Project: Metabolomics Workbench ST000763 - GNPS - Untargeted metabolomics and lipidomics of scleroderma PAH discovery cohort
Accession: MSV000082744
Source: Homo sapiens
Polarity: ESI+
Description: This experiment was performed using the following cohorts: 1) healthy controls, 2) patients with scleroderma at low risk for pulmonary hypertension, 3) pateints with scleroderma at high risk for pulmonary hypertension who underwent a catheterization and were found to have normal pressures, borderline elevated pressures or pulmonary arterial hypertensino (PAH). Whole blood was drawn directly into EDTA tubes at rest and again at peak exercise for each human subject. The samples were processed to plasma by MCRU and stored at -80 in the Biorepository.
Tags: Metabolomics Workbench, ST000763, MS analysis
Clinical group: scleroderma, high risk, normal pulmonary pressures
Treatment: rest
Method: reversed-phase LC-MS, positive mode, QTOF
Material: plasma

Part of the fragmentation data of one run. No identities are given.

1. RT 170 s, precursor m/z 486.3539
#mass;Relative intensity
59.0655;16
84.0830;25
88.0773;6
88.1127;195
100.1109;20
260.0124;11
299.1684;70
399.2544;81
469.2399;29
486.3608;999

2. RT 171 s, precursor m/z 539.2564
#mass;Relative intensity
104.1055;9
107.0510;34
131.0406;6
131.0853;39
141.0693;12
144.0551;12
145.0601;12
147.0947;19
159.0801;292
175.0126;76
184.0717;77
185.0686;7
185.0830;9
187.0197;9
231.0768;89
253.1280;17
284.2695;9
483.1787;36
483.2016;73
521.3780;49
522.4261;12
539.2542;999

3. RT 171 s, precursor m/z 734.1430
#mass;Relative intensity
521.1379;31
557.1697;21
594.1683;40
616.1755;999
638.1559;222
674.2300;209
734.1447;151

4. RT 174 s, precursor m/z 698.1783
#mass;Relative intensity
521.1427;122
594.1718;186
638.1588;999
656.1544;25
698.1768;516

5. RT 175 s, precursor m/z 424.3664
#mass;Relative intensity
84.0838;52
88.1163;92
89.0626;131
100.1101;70
102.1269;57
133.0898;219
195.1207;88
208.1705;81
239.1501;999
308.2584;49
323.2273;50
325.2893;528
337.1883;103
337.2279;129
341.1819;78
341.1986;78
364.0209;80
407.2749;85
407.3338;753
424.3682;928

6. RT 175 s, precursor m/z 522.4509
#mass;Relative intensity
88.1180;60
102.1297;41
123.1179;35
184.0739;104
189.1584;32
242.2848;27
242.2950;27
251.2010;124
345.2777;32
363.3176;33
385.3094;23
385.3288;23
392.3584;40
393.3058;34
403.3536;35
469.4025;336
487.4107;425
487.4474;26
504.3292;39
504.4240;100
505.4238;999
522.4468;810

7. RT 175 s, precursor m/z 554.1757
#mass;Relative intensity
73.0485;27
207.0297;138
223.0648;259
242.2858;68
265.0269;24
267.0000;244
281.0504;275
297.0785;43
339.0368;24
341.0147;30
355.0707;733
371.1025;999
419.1852;38
420.1945;118
445.1114;53
537.1514;93
554.1769;321

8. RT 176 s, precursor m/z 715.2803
#mass;Relative intensity
557.1625;21
614.1739;21
616.1771;999
655.1292;110
715.2795;109

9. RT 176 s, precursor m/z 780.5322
#mass;Relative intensity
143.1539;57
242.2851;659
250.1505;20
250.1755;45
250.2074;27
256.3033;14
553.2553;139
554.2527;22
617.1882;171
618.1756;86
618.2006;61
618.3792;21
619.1708;32
619.1937;21
675.2070;34
693.4496;34
720.4263;77
780.5309;999

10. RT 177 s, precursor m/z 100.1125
#mass;Relative intensity
53.0416;36
55.0574;999
83.0876;790
100.1143;926

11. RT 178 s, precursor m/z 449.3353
#mass;Relative intensity
59.0637;334
84.0798;10
88.1132;29
121.0568;16
127.0871;21
195.1211;21
279.1409;49
283.1546;19
348.1815;21
350.1899;28
350.3320;21
366.1921;35
366.2219;14
413.3283;15
414.3275;15
431.3015;31
431.3279;15
431.3484;31
431.4048;23
432.3148;23
432.3589;23
449.3393;999

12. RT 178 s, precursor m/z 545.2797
#mass;Relative intensity
165.0312;34
183.0404;141
229.0011;338
379.1066;111
435.1672;999
545.2769;360

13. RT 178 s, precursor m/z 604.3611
#mass;Relative intensity
59.0640;13
74.0975;172
88.1103;13
119.0834;33
185.0826;7
242.2807;10
279.1232;8
324.2708;11
379.1131;15
397.1984;18
411.1834;17
435.1633;62
435.1803;25
436.1781;18
531.2739;112
531.2974;18
545.2712;12
545.2939;9
587.3194;120
587.3381;17
587.3499;10
604.3578;999

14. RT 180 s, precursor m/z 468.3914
#mass;Relative intensity
59.0672;8
88.1131;55
89.0595;40
100.1132;20
133.0900;49
167.1443;19
177.1080;66
283.1748;265
283.1983;25
405.3714;125
415.3553;136
433.3688;349
433.3986;62
451.3715;216
468.3934;999

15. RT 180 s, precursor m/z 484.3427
#mass;Relative intensity
81.0746;52
83.0869;47
88.1142;115
121.0992;28
133.0644;45
161.1358;49
243.2052;40
287.2722;22
323.2067;69
323.2371;69
367.3518;74
369.3539;999
431.3777;103
449.3769;218
449.4062;82
484.3358;170

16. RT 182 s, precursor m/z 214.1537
#mass;Relative intensity
70.0666;64
84.0781;93
85.0402;287
113.0358;541
113.9507;41
127.0883;312
128.0839;29
130.9752;29
131.0835;29
155.0833;427
172.1101;67
172.9876;92
197.1299;999
214.1570;907

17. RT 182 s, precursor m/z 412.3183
#mass;Relative intensity
57.0696;24
59.0656;24
71.0864;24
83.0911;72
88.1133;186
89.0605;68
95.0845;20
100.1132;321
102.1290;42
107.0729;183
111.1246;22
208.1680;30
275.2570;999
325.2867;171
352.3035;88
377.3392;108
395.2907;248
395.3124;36
395.3399;21
412.3212;567

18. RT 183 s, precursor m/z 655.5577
#mass;Relative intensity
59.0646;100
219.1683;31
338.0276;49
525.1697;20
526.1786;51
526.1915;21
581.2499;43
582.2511;359
582.2971;22
638.1517;30
638.3115;999
638.4245;75
655.5621;916

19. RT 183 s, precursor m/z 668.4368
#mass;Relative intensity
59.0625;70
100.1111;13
242.2857;6
256.2890;9
310.2197;31
399.3011;8
569.3847;99
583.2450;9
608.2083;39
608.2366;10
608.2749;24
608.3201;19
608.3574;19
622.1569;34
622.2010;41
623.2876;29
623.3123;15
632.1686;18
650.4542;20
651.3002;107
651.5146;17
668.4381;999

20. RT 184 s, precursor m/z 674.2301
#mass;Relative intensity
555.1697;31
614.1790;999
616.1772;516
638.1577;29
674.2258;128

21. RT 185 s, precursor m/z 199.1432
#mass;Relative intensity
57.9400;25
98.0010;16
98.0198;65
98.9597;173
98.9757;99
101.1110;66
113.9851;53
114.0281;71
115.0083;35
115.0487;71
115.0598;35
116.9577;18
129.0984;75
138.9715;58
140.0723;59
157.0997;265
157.1251;21
157.1348;62
157.9750;307
181.1219;44
199.1437;999

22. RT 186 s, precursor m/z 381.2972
#mass;Relative intensity
59.0634;11
84.0783;6
88.1110;14
102.1240;15
167.0837;12
185.0949;17
195.1237;27
197.1317;10
252.1302;7
260.9565;11
282.1750;7
282.2770;7
298.1732;14
321.1973;23
321.2577;8
323.2245;252
339.2022;13
363.2237;18
363.3142;19
364.3235;16
381.2980;999

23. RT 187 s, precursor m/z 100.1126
#mass;Relative intensity
53.0402;41
55.0574;999
58.0682;32
83.0868;802
100.1142;869

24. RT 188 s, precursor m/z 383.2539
#mass;Relative intensity
323.2264;999
383.2544;430

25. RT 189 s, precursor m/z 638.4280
#mass;Relative intensity
59.0626;180
184.0744;9
363.1817;5
393.0903;8
419.2303;28
475.2815;6
475.3082;16
525.1833;13
553.2305;19
578.4732;10
582.2309;7
582.2515;30
585.4958;17
593.3519;78
594.1818;13
602.4017;23
603.1675;7
603.4489;27
603.4986;27
621.3099;111
638.4251;999

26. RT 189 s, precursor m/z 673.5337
#mass;Relative intensity
329.2431;999
367.2813;171
389.2622;57
613.5084;38
673.5340;649

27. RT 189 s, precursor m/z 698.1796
#mass;Relative intensity
521.1385;124
594.1699;181
638.1573;999
656.1652;57
698.1772;542

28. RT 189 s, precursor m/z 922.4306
#mass;Relative intensity
521.1384;44
594.1659;107
638.1567;811
656.1689;59
922.4262;999

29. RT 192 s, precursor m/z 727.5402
#mass;Relative intensity
309.2092;134
323.2248;146
383.2508;71
443.2669;165
607.4953;225
667.5172;999
727.5347;94

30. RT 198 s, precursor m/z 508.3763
#mass;Relative intensity
88.0768;74
88.1135;574
118.1226;16
119.0871;13
236.1492;16
404.2105;26
421.2625;25
448.2240;14
448.2704;12
508.3740;999

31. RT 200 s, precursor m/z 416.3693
#mass;Relative intensity
88.1138;564
97.0996;51
100.1139;52
123.1203;87
135.1204;53
199.0722;80
211.2052;68
276.2578;51
283.2609;212
299.1617;53
316.3007;157
335.2927;80
356.2652;151
371.3099;51
381.2998;73
381.3205;64
381.3412;216
381.3665;51
398.3415;999
399.2126;61
399.2490;277
399.3547;170

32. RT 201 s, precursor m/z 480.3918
#mass;Relative intensity
59.0635;96
60.0659;20
88.0774;61
88.1133;597
89.0802;27
89.1164;209
90.0911;22
90.1205;19
167.0666;16
169.0246;14
177.0922;16
239.1500;16
267.1809;20
372.9702;16
397.2482;32
417.3704;28
420.2022;40
421.2743;25
427.3456;35
445.3668;99
463.3837;104
480.3990;999

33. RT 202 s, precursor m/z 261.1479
#mass;Relative intensity
93.0752;23
98.9766;999
99.9776;188
140.0018;251
141.0087;210
141.0405;224
158.9981;320
159.0365;386
159.9990;238
160.0339;89
201.0676;300
219.0520;139
219.1157;105
220.0621;70
220.0684;175
220.0998;70

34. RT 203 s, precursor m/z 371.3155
#mass;Relative intensity
57.0727;26
59.0622;320
71.0905;94
83.0501;113
88.0786;90
88.1119;319
100.1140;79
101.0579;221
111.0456;217
129.0546;741
147.0647;188
241.1778;175
259.1884;432
275.2794;37
284.1912;29
311.2993;80
312.1927;20
354.1902;42
354.3030;21
371.3184;999

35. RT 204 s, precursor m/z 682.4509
#mass;Relative intensity
59.0615;115
119.0857;97
133.0656;116
237.1590;30
307.1220;30
353.1828;27
397.1969;107
411.1597;49
498.1481;44
525.2065;45
531.2628;120
531.2870;88
545.2479;57
581.2778;35
614.2065;48
622.1697;137
622.1937;291
622.4872;73
637.3054;143
637.3436;500
665.3423;477
682.4412;999

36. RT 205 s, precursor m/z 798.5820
#mass;Relative intensity
113.1305;28
149.0234;163
167.0335;85
261.1469;38
279.1582;67
391.2840;999
408.3059;47
798.5759;230

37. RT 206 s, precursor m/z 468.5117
#mass;Relative intensity
60.0824;5
88.1147;13
89.0620;8
100.1080;18
102.1293;10
133.0850;41
177.1085;23
195.1205;23
221.1406;7
239.1476;13
283.1782;162
307.2510;12
405.3774;20
415.2984;10
432.4081;14
433.3683;14
433.4072;10
451.3636;79
451.4121;11
468.5122;999

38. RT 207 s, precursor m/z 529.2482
#mass;Relative intensity
57.0742;18
113.0951;203
139.1218;34
147.0220;39
361.0954;64
362.9649;27
413.2659;39
417.1586;421
417.9517;10
418.0267;29
469.2108;31
469.3071;21
529.2480;999

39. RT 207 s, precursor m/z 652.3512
#mass;Relative intensity
88.0773;8
88.1119;141
261.1060;7
261.1322;9
414.2593;6
509.1854;9
543.1310;16
589.3911;16
590.1608;13
599.4789;13
614.1472;17
616.1727;61
635.2952;17
635.3812;40
635.3966;10
652.3510;999

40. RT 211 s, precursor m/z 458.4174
#mass;Relative intensity
88.0764;155
88.1145;999
100.1159;71
324.2309;51
338.2420;79
398.2867;373
441.3321;120
458.4221;831

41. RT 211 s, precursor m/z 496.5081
#mass;Relative intensity
88.1110;18
100.1137;29
102.1263;7
133.0855;42
177.1129;9
184.0731;28
283.1769;64
414.2718;172
425.3728;33
443.3817;32
461.3700;9
461.3986;59
479.3991;33
496.5103;999

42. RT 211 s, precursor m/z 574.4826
#mass;Relative intensity
81.0723;20
135.1198;22
161.1344;31
179.1804;26
209.1551;24
277.2156;180
279.2304;162
295.2162;21
296.2361;42
391.2756;22
411.3231;22
427.2947;45
437.3436;40
445.3410;35
455.3628;73
473.3700;111
487.3838;42
539.4507;112
539.4695;35
555.6893;26
557.4565;956
574.4796;999

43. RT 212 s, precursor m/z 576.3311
#mass;Relative intensity
88.1139;26
119.0853;255
133.0675;78
135.0839;28
243.1120;21
277.2165;23
307.1137;42
397.1961;148
397.2184;21
411.1635;42
523.4321;47
531.2720;999
535.2836;64
541.4633;64
559.4619;116
559.4818;77
576.3292;785

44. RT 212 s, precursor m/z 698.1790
#mass;Relative intensity
498.1484;35
521.1429;110
594.1721;186
638.1569;999
656.1623;53
698.1822;558

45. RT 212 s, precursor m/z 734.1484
#mass;Relative intensity
521.1446;22
557.1611;37
594.1652;48
616.1791;999
638.1566;258
656.1774;32
674.2311;183
734.1444;183

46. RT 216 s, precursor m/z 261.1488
#mass;Relative intensity
88.0730;90
98.9763;999
99.9797;367
140.0022;333
141.0044;250
141.0405;126
158.9940;172
159.0054;87
159.0300;195
159.9968;70
160.0054;132
160.0364;351
177.0720;54
200.0292;101
200.0640;72
201.0175;61
201.0397;69
201.0586;240
201.0914;185
201.1242;69
220.0972;145
244.1053;89

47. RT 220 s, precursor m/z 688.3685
#mass;Relative intensity
133.0870;114
285.1683;151
391.2819;118
403.2185;90
431.2181;233
431.2381;155
459.2829;80
503.3035;498
511.2476;169
549.2715;122
551.2819;706
570.1612;125
616.1877;222
625.4183;271
626.2907;75
626.4123;131
630.1927;225
631.1498;75
656.1454;153
671.3395;943
671.4943;227
688.3589;999

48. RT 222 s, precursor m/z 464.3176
#mass;Relative intensity
74.0984;523
88.1134;53
181.0264;104
267.2654;22
341.0199;23
381.1771;40
381.2099;24
423.3199;398
428.3541;28
446.3564;63
446.4002;34
447.1144;29
447.2878;999
447.3802;25
464.3156;252

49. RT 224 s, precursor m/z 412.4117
#mass;Relative intensity
88.1134;97
100.1131;149
109.1030;29
111.1171;21
123.1175;25
151.1497;29
325.2870;54
377.3394;37
395.3893;999

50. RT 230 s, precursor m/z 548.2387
#mass;Relative intensity
88.1147;155
117.0361;76
119.0841;166
133.0175;65
159.0869;120
175.0609;81
175.0710;161
207.0276;61
217.1259;999
266.9972;77
291.1471;236
355.0687;289
427.3459;58
461.3595;91
489.2531;249
495.4149;125
513.4417;144
531.1978;81
531.2224;157
531.2797;284
531.4397;451
548.2415;626

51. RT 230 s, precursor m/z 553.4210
#mass;Relative intensity
59.0644;999
88.1124;88
100.1138;56
101.1112;75
255.2327;90
377.1980;309
391.3567;74
413.2577;152
466.2487;162
493.2340;375
493.3473;361
499.4417;335
517.4587;434
523.1907;86

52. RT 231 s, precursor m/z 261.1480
#mass;Relative intensity
54.9897;49
88.1123;41
95.0867;43
98.9753;999
99.9803;394
139.0044;65
140.0004;307
140.9942;87
141.0062;141
141.0401;56
142.0848;52
158.9937;78
159.0322;258
159.9997;111
160.0338;233
200.0584;47
201.0728;124
201.1349;62
219.0905;49
220.1017;81
226.1481;66
226.1927;66

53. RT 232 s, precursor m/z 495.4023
#mass;Relative intensity
139.0756;53
347.3321;48
413.2652;499
417.3730;51
445.3667;112
477.3940;999
495.4020;152

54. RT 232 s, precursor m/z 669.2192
#mass;Relative intensity
59.0639;137
279.0914;24
279.1932;12
413.2630;14
414.2693;6
557.1505;21
607.2726;10
615.1918;7
616.1746;300
633.1643;7
636.1920;10
639.1628;13
651.3506;10
652.1423;34
669.2228;999

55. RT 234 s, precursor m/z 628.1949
#mass;Relative intensity
73.0485;21
207.0323;59
223.0636;243
241.0754;27
266.9996;182
281.0512;178
297.0819;71
341.0172;164
355.0699;883
371.1010;999
389.1106;22
429.0886;154
445.1199;265
593.1570;76
611.1667;52
628.1918;720

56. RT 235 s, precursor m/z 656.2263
#mass;Relative intensity
88.1118;11
223.0629;20
266.1794;20
355.0630;41
371.1032;68
445.1395;16
521.1545;18
542.1401;11
583.2485;50
593.1702;12
594.1511;14
594.1714;14
596.2042;14
596.4056;60
597.4277;32
598.4149;16
611.3046;22
620.3929;47
621.5112;12
638.1616;219
639.3100;114
656.2280;999

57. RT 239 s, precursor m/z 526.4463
#mass;Relative intensity
88.0772;11
88.1135;409
102.1285;10
177.1130;14
327.1974;34
327.2090;10
341.1779;41
473.4340;52
491.4312;14
491.4480;23
509.4221;14
526.4421;999

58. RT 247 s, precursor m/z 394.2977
#mass;Relative intensity
71.0866;8
88.1151;8
113.1352;16
133.0847;10
149.0229;87
150.0257;118
151.0275;132
152.0316;55
168.0403;15
169.0418;18
195.1222;55
210.1040;8
229.9286;7
264.1584;11
281.1648;22
281.1794;8
282.1687;16
293.1576;11
311.2000;15
352.2358;9
377.3248;58
394.2989;999

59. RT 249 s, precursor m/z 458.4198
#mass;Relative intensity
88.0767;107
88.1133;999
398.2947;184
441.3882;51
458.4180;853

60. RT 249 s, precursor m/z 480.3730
#mass;Relative intensity
88.0769;112
88.1125;999
89.0748;37
89.1157;404
90.0880;32
90.1179;53
139.0725;28
281.0437;42
317.2764;21
347.3332;55
397.2610;65
417.3772;71
418.3752;24
420.3589;56
421.1963;24
435.3856;29
445.3528;47
445.3729;43
462.3364;45
462.3692;20
463.3792;593
463.4172;22

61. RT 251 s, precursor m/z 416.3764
#mass;Relative intensity
88.1138;999
91.0511;37
129.0592;87
135.0787;45
234.1374;30
299.1608;135
333.1993;71
371.2266;38
381.3240;533
399.2527;584
399.3020;39
399.3224;454
399.3383;765

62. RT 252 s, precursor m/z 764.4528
#mass;Relative intensity
100.1130;23
119.0861;20
133.0638;35
237.1641;48
279.1240;34
307.1148;21
411.1829;40
531.2751;22
545.2560;40
616.1734;166
617.1770;999
665.3411;150
704.2758;63
764.4469;705

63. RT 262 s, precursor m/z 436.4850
#mass;Relative intensity
71.0882;27
113.1331;30
149.0232;772
167.0334;146
261.1463;35
279.1595;118
391.2822;999
419.3122;27
436.4880;527
